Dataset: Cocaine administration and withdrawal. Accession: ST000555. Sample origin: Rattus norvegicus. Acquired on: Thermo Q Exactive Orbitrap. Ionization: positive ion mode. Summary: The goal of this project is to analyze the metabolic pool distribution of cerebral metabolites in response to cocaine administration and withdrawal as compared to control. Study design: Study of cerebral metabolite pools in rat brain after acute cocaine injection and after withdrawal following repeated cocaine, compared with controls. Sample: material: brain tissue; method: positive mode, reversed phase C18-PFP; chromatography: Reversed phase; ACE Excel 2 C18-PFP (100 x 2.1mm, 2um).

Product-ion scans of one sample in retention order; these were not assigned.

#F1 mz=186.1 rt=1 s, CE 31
strong (>30%): 170.1 169.0 167.1 168.2
medium (5-30%): 110.2 123.2 157.1 143.0 151.1 139.1

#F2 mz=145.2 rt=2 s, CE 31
strong (>30%): 127.0 85.1
medium (5-30%): 99.2 103.1 86.1
weak (<5%): 98.2 102.0

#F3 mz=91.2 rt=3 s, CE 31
strong (>30%): 73.2
medium (5-30%): 72.1
weak (<5%): 75.2 61.2 63.2 91.1

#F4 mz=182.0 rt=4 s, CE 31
strong (>30%): 134.1 133.2 135.1
medium (5-30%): 164.0 163.2 154.1 136.2
weak (<5%): 153.1 165.0 105.2

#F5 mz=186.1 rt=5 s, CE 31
strong (>30%): 169.1 170.0 167.1 168.3
medium (5-30%): 110.1 123.2 143.0 151.0 157.1 120.1

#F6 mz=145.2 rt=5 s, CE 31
strong (>30%): 127.1 85.2
medium (5-30%): 99.1
weak (<5%): 103.2 86.2 102.0 98.2

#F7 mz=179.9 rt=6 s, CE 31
strong (>30%): 163.1 133.1 162.1 134.2 152.1 161.1
medium (5-30%): 151.0 146.9 105.1 132.1

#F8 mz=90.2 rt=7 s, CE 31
strong (>30%): 72.1 62.1
medium (5-30%): 61.4 73.2

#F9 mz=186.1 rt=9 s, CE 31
strong (>30%): 169.0 170.0 167.1 168.3 110.1
medium (5-30%): 123.2 157.2 142.9 139.2 151.2

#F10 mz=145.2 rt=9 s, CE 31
strong (>30%): 127.1 85.1
medium (5-30%): 99.1
weak (<5%): 103.1 86.1 126.2 98.3 102.0

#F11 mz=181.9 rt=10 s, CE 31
strong (>30%): 134.1 133.2 135.1
medium (5-30%): 164.0 163.2 154.2 136.1
weak (<5%): 162.1 153.1 165.0

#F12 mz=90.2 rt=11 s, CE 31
strong (>30%): 72.1 62.2
medium (5-30%): 73.2 61.1
weak (<5%): 57.2

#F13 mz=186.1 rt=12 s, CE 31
strong (>30%): 169.0 170.1 167.1 168.3 110.1
medium (5-30%): 123.2 157.1 151.2 139.2 142.9

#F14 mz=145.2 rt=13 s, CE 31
strong (>30%): 127.0 85.1
medium (5-30%): 99.2 103.2 86.1
weak (<5%): 98.3 102.1

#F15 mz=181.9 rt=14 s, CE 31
strong (>30%): 134.1 133.1 135.2
medium (5-30%): 164.0 163.2 154.2 136.2
weak (<5%): 153.1 165.1 162.0

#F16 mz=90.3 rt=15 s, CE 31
strong (>30%): 72.1 62.1
medium (5-30%): 61.4 73.2
weak (<5%): 58.2 90.1

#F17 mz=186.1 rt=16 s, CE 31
strong (>30%): 169.0 170.1 167.1 168.3 110.1
medium (5-30%): 123.1 143.0 151.0 157.1 139.1

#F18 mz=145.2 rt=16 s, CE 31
strong (>30%): 127.0 85.2
medium (5-30%): 99.1 86.1
weak (<5%): 126.1 103.2 98.1 102.0

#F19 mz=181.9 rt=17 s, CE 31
strong (>30%): 134.1 133.2 135.1
medium (5-30%): 164.0 163.1 136.1 154.1
weak (<5%): 165.0 162.1 153.1

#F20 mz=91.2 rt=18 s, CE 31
strong (>30%): 73.1
weak (<5%): 63.1

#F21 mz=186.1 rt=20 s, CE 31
strong (>30%): 169.1 170.1 167.1 168.3 110.2
medium (5-30%): 123.2 143.0 139.1 157.1 151.2

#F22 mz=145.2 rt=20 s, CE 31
strong (>30%): 127.0 85.1
medium (5-30%): 99.1 103.1 86.1
weak (<5%): 98.3 102.0

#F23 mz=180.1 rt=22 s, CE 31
strong (>30%): 163.1 134.2 133.1 162.0
medium (5-30%): 152.1 135.1 161.1 151.1 132.3
weak (<5%): 138.1

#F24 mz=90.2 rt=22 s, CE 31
strong (>30%): 72.1 62.2
medium (5-30%): 61.4 73.1
weak (<5%): 59.1

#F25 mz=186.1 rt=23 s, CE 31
strong (>30%): 169.1 170.1 167.1 168.3
medium (5-30%): 110.1 123.2 151.2 157.1 143.0 139.2

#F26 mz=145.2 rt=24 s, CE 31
strong (>30%): 127.0 85.1
medium (5-30%): 99.1 86.1 103.2
weak (<5%): 98.3 102.0

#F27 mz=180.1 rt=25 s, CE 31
strong (>30%): 163.1 134.2 133.1 162.1
medium (5-30%): 152.1 135.1 161.1 151.0 132.3
weak (<5%): 153.1

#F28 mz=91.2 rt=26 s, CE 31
strong (>30%): 73.1
medium (5-30%): 72.3
weak (<5%): 63.2 91.1

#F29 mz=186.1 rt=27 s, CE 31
strong (>30%): 169.1 170.0 167.1 168.3 110.1
medium (5-30%): 123.2 157.1 143.0 151.2 139.1

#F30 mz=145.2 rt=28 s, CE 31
strong (>30%): 127.0 85.1
medium (5-30%): 99.1 86.1 103.2
weak (<5%): 98.3 102.0

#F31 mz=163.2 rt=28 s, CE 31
strong (>30%): 107.1 132.0
medium (5-30%): 89.1 133.9 145.1 117.1 146.0 118.0 101.0 131.1

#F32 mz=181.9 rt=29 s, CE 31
strong (>30%): 134.1 133.1 135.1
medium (5-30%): 164.1 163.2 136.2 154.1
weak (<5%): 153.1 162.0 105.1

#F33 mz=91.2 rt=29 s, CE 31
strong (>30%): 73.2
weak (<5%): 63.2 90.8 51.3

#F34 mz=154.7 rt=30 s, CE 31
strong (>30%): 137.1 136.0 109.1 122.0
medium (5-30%): 93.1 110.2 127.2 95.2 108.2 123.1

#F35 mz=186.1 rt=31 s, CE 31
strong (>30%): 169.0 170.0 167.1 168.2 110.1
medium (5-30%): 123.2 157.1 151.0 142.9 139.1

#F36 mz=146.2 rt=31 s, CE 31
strong (>30%): 129.1 72.2
medium (5-30%): 75.1 112.1
weak (<5%): 58.2 136.8 127.1

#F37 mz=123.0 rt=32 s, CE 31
strong (>30%): 81.1 95.1
medium (5-30%): 57.2 67.1 79.1 123.1
weak (<5%): 94.0 82.0 103.5 105.2

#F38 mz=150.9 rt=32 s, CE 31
strong (>30%): 132.9 107.1
medium (5-30%): 123.1 109.1
weak (<5%): 93.2 118.1

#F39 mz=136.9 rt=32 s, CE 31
strong (>30%): 118.0 119.0 93.1
medium (5-30%): 109.1 91.0 95.2 108.1 107.1 104.1 104.9

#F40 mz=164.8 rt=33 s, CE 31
strong (>30%): 132.0 146.0 147.1 134.0
medium (5-30%): 118.1 136.1 121.1 137.1 133.0 165.1

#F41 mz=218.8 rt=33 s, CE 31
strong (>30%): 200.9
medium (5-30%): 218.9

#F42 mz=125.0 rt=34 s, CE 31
strong (>30%): 115.2
medium (5-30%): 97.1 85.1 107.0 81.1 84.2 96.1 82.3 103.3
weak (<5%): 98.2

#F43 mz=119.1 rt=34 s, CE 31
strong (>30%): 101.0
weak (<5%): 119.0

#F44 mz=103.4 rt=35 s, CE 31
strong (>30%): 86.1
medium (5-30%): 85.1

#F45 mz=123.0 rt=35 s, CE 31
strong (>30%): 81.2 95.2
medium (5-30%): 67.1 57.2 104.2 123.0 78.9 94.1
weak (<5%): 106.1 93.2

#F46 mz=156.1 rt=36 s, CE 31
strong (>30%): 110.1
weak (<5%): 111.1 95.2

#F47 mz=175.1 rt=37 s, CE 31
strong (>30%): 158.1 157.1 116.2 60.1 130.1
medium (5-30%): 112.1 70.1
weak (<5%): 114.1 139.9

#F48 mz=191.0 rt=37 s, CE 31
strong (>30%): 122.9

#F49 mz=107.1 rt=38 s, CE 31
strong (>30%): 107.0 60.2
medium (5-30%): 89.1 79.0

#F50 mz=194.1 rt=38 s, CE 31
strong (>30%): 125.0

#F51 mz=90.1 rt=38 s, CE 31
strong (>30%): 72.0

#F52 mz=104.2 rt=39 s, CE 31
strong (>30%): 60.2 104.2
weak (<5%): 58.2 86.9

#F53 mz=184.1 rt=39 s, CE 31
strong (>30%): 86.1
medium (5-30%): 125.0 60.1
weak (<5%): 87.2 166.1 71.1

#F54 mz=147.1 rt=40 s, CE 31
strong (>30%): 130.0

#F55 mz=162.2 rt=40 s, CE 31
strong (>30%): 60.1 103.0
medium (5-30%): 102.1 85.1
weak (<5%): 104.2 61.1

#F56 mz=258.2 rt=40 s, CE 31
strong (>30%): 104.2

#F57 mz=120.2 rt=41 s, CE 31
strong (>30%): 102.1 74.1

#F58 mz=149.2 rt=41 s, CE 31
strong (>30%): 130.0
medium (5-30%): 102.1 131.1

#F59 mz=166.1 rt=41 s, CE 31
strong (>30%): 75.1 149.0 74.1
medium (5-30%): 147.9 56.1 131.1 102.1
weak (<5%): 120.1

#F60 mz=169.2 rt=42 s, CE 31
strong (>30%): 78.1 152.1 74.1
medium (5-30%): 151.1 77.0 134.0 56.2
weak (<5%): 150.2 123.1 102.1

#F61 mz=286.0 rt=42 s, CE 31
strong (>30%): 268.0

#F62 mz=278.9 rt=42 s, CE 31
strong (>30%): 260.9
medium (5-30%): 243.1
weak (<5%): 204.9

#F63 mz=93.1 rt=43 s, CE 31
strong (>30%): 75.2
medium (5-30%): 57.1

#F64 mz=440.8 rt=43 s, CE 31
strong (>30%): 422.9 261.1 278.9 324.9
medium (5-30%): 278.3 342.2
weak (<5%): 260.5 342.9 225.0

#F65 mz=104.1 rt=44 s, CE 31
strong (>30%): 86.1 58.1

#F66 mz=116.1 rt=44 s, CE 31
strong (>30%): 70.1
weak (<5%): 71.1

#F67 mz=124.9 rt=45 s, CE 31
strong (>30%): 97.2 107.2 82.2 96.2 106.1
medium (5-30%): 81.2 79.2 68.0 69.2 125.1

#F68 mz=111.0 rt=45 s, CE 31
strong (>30%): 83.3 93.3 55.3 69.3 89.9 91.3 81.2
medium (5-30%): 82.1 68.3

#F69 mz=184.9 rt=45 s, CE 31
strong (>30%): 93.1 86.1 167.1 110.1
medium (5-30%): 166.1 139.2 157.1 125.1 156.2 138.1

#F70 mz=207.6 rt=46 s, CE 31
strong (>30%): 189.1 190.1 109.1 151.2
medium (5-30%): 133.1 134.3 164.2 179.2 162.1 180.2

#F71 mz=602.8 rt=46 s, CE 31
strong (>30%): 486.7 324.9 585.0
medium (5-30%): 261.0 504.7 422.9 441.0 301.2 584.3
weak (<5%): 503.8

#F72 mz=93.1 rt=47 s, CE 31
strong (>30%): 75.1
medium (5-30%): 57.1

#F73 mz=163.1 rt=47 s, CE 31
strong (>30%): 144.1 107.1 145.2 116.1 117.1
medium (5-30%): 89.1 127.0 101.1
weak (<5%): 103.2 135.2

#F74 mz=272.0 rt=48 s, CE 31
strong (>30%): 254.9
medium (5-30%): 254.3 93.1

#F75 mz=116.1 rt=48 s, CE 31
strong (>30%): 70.1

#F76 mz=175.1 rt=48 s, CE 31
strong (>30%): 112.0 129.0
medium (5-30%): 157.1
weak (<5%): 116.2 115.2 70.1 158.1

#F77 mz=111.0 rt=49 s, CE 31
strong (>30%): 83.1 93.0 69.2
medium (5-30%): 68.3 67.1 94.1 111.1 81.1
weak (<5%): 84.1 55.2

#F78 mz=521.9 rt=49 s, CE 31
strong (>30%): 486.7 325.1
medium (5-30%): 485.8 504.7 324.4
weak (<5%): 343.0

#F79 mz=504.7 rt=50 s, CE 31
strong (>30%): 324.9 486.3
medium (5-30%): 487.0 324.2 200.2 406.1 283.2 355.0 281.5 282.1

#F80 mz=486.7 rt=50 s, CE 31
strong (>30%): 324.9 224.1 468.8
medium (5-30%): 163.0 468.1 262.3 216.0 325.7 289.2 263.4

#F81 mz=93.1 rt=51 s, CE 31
strong (>30%): 75.2
medium (5-30%): 57.1

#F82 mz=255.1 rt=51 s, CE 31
strong (>30%): 123.2

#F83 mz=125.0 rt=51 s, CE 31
strong (>30%): 107.1 97.1 96.1 106.0 82.0 81.2
medium (5-30%): 69.1 68.2 83.3 95.2

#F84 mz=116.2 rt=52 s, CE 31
strong (>30%): 70.1

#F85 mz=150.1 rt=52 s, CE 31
strong (>30%): 150.1 132.1 133.1 123.1 131.2
medium (5-30%): 103.0 121.0 104.2 122.3 109.0

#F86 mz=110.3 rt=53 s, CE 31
strong (>30%): 93.1
medium (5-30%): 67.1 81.2 83.2 82.2
weak (<5%): 68.2 66.2 91.4 88.1 95.1

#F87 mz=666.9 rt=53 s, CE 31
strong (>30%): 550.2 618.4 612.5 532.2 299.0 389.0 487.1 506.4 648.6 463.3

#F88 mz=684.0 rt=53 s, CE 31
strong (>30%): 648.7 486.6 324.8 429.0
medium (5-30%): 504.8 665.3 511.2 267.0 666.7 548.7

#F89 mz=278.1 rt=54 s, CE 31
strong (>30%): 260.1

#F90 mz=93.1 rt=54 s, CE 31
strong (>30%): 75.1
medium (5-30%): 57.2

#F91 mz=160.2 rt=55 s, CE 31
strong (>30%): 101.1 60.1
medium (5-30%): 83.0
weak (<5%): 102.1 55.1

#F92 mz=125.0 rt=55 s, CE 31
strong (>30%): 107.1 97.2
medium (5-30%): 81.2 82.1 69.2 96.2 105.9 125.1 108.1 83.2

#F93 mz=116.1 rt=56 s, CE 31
strong (>30%): 70.1
weak (<5%): 97.1 84.2 98.1

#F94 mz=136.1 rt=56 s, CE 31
strong (>30%): 136.1 107.1 89.2
medium (5-30%): 117.1 93.1 108.1 119.2 90.2 118.1 73.1

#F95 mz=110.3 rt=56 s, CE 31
strong (>30%): 93.1
medium (5-30%): 83.2 82.2 68.3
weak (<5%): 110.1 67.1 95.0 81.5

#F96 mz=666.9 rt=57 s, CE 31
strong (>30%): 561.0 486.8 648.6
medium (5-30%): 561.7 568.8 505.4 471.0 349.4 456.6
weak (<5%): 476.2

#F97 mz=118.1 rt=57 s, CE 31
strong (>30%): 72.1

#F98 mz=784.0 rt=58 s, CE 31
strong (>30%): 324.9 486.7
medium (5-30%): 648.9 485.9 666.7 504.6 289.0
weak (<5%): 271.0 342.6 648.0

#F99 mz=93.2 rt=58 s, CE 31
strong (>30%): 75.0
medium (5-30%): 57.1
weak (<5%): 77.2

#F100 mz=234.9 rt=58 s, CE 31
strong (>30%): 118.2
medium (5-30%): 216.9
weak (<5%): 189.1 179.2 72.2 163.0 190.1 218.1

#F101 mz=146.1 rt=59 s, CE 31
strong (>30%): 128.1 87.1 104.1 129.0
medium (5-30%): 86.1 60.2 127.1
weak (<5%): 99.2 88.1 146.2

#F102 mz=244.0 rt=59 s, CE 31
strong (>30%): 112.1

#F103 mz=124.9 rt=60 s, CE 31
strong (>30%): 107.1 97.2 106.1 96.3 82.0 81.0 69.2
medium (5-30%): 108.1 79.1 125.1

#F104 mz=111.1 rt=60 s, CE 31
strong (>30%): 94.1 82.1 83.1 84.1
medium (5-30%): 111.3 93.1 88.7 66.7 70.1
weak (<5%): 69.2

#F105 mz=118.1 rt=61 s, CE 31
strong (>30%): 72.1

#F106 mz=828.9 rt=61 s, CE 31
strong (>30%): 486.2
medium (5-30%): 797.8 649.5 325.1 601.9 810.6

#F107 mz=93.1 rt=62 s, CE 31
strong (>30%): 75.1
medium (5-30%): 57.1

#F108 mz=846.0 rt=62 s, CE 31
strong (>30%): 828.4 486.4 810.7 665.3 666.8
medium (5-30%): 547.1 648.7 288.6

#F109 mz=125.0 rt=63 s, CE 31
strong (>30%): 107.1 97.1
medium (5-30%): 68.2 83.2 106.1 81.3 96.1 69.2 82.2 108.2

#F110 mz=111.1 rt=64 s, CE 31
strong (>30%): 93.1 83.1 69.2
medium (5-30%): 68.1 111.2 67.2 82.2 84.0 55.2
weak (<5%): 81.0

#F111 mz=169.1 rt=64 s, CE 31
strong (>30%): 124.1 150.1 151.1 153.0
medium (5-30%): 123.4 141.2
weak (<5%): 107.2

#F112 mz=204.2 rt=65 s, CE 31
strong (>30%): 85.1 145.1
medium (5-30%): 60.2 144.4
weak (<5%): 186.1 185.1 146.1 100.1 86.1

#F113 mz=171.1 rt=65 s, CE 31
strong (>30%): 124.1
medium (5-30%): 153.0 125.1
weak (<5%): 154.1

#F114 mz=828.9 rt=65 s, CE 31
strong (>30%): 486.7 325.0 810.0 486.0 810.9 649.0
medium (5-30%): 630.8 667.1 602.3 504.3

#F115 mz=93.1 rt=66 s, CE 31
strong (>30%): 75.0
medium (5-30%): 57.1

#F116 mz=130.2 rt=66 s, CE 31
strong (>30%): 84.1

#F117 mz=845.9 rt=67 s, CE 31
strong (>30%): 504.5 338.7
medium (5-30%): 812.0 548.1 649.6

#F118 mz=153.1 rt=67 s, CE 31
strong (>30%): 136.1 107.1
